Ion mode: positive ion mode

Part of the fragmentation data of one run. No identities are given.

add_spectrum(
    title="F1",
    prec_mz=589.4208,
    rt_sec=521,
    peaks={305.1710: 288, 307.1955: 113, 365.1675: 540, 366.1796: 264, 558.0040: 122, 586.0469: 120, 587.0461: 108, 587.3820: 149, 587.4307: 216, 589.4214: 999}
)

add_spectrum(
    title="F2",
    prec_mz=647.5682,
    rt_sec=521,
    peaks={133.0916: 126, 215.1023: 114, 297.2572: 126, 307.9467: 114, 309.1726: 123, 392.2592: 126, 644.4613: 174, 644.5217: 150, 645.4831: 329, 647.5747: 999}
)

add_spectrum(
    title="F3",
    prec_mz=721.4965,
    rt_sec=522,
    peaks={279.0587: 152, 329.2243: 157, 365.1662: 107, 417.2379: 134, 489.3476: 119, 609.3733: 157, 718.4760: 107, 718.5463: 152, 719.4871: 229, 721.5038: 999}
)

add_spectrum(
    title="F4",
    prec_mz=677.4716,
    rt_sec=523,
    peaks={87.0426: 253, 233.1796: 216, 279.0609: 186, 329.2318: 601, 330.2371: 182, 565.3434: 213, 674.4688: 334, 675.4705: 290, 675.4961: 280, 677.4749: 999}
)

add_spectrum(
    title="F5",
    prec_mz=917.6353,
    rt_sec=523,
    peaks={473.9643: 87, 677.9683: 134, 789.9752: 158, 821.1916: 89, 913.6516: 126, 914.6341: 181, 915.0964: 85, 915.5811: 96, 915.6353: 175, 917.6283: 999}
)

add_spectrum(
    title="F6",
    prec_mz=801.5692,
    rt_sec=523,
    peaks={184.0713: 76, 433.2464: 24, 601.3817: 24, 780.8187: 23, 797.5872: 40, 798.4849: 23, 798.6069: 32, 799.5281: 31, 799.5886: 72, 801.5713: 999}
)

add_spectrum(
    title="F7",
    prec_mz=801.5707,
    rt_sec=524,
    peaks={117.0931: 9, 184.0701: 13, 227.2009: 20, 228.2043: 20, 797.5696: 12, 797.6201: 21, 799.5645: 16, 799.6016: 17, 799.6680: 9, 801.5709: 999}
)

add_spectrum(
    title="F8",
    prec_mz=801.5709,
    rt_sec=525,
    peaks={184.0722: 20, 227.2013: 14, 601.3902: 21, 797.5675: 13, 797.6180: 14, 798.5344: 18, 798.6085: 22, 799.5487: 28, 799.5843: 20, 801.5715: 999}
)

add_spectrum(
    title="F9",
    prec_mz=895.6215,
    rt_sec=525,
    peaks={184.0686: 61, 224.1754: 70, 411.2843: 61, 641.4291: 72, 661.4767: 64, 737.5227: 61, 891.5507: 79, 893.1426: 67, 893.6523: 107, 895.6140: 999}
)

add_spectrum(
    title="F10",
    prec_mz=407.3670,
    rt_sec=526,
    peaks={109.0983: 159, 121.0995: 188, 133.0993: 132, 147.1175: 143, 184.0728: 213, 191.1814: 205, 203.1798: 662, 217.1993: 205, 264.2713: 188, 407.3681: 999}
)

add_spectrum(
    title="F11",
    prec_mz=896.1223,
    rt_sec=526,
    peaks={184.0746: 71, 233.1730: 105, 273.1869: 76, 636.4532: 67, 750.4656: 69, 816.5471: 71, 893.1281: 103, 893.6526: 123, 894.6003: 130, 896.1240: 999}
)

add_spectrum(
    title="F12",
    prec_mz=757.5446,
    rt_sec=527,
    peaks={184.0753: 14, 186.1312: 8, 227.1952: 17, 411.3624: 8, 531.3514: 12, 557.3640: 17, 754.5278: 15, 754.5980: 9, 755.5638: 24, 757.5445: 999}
)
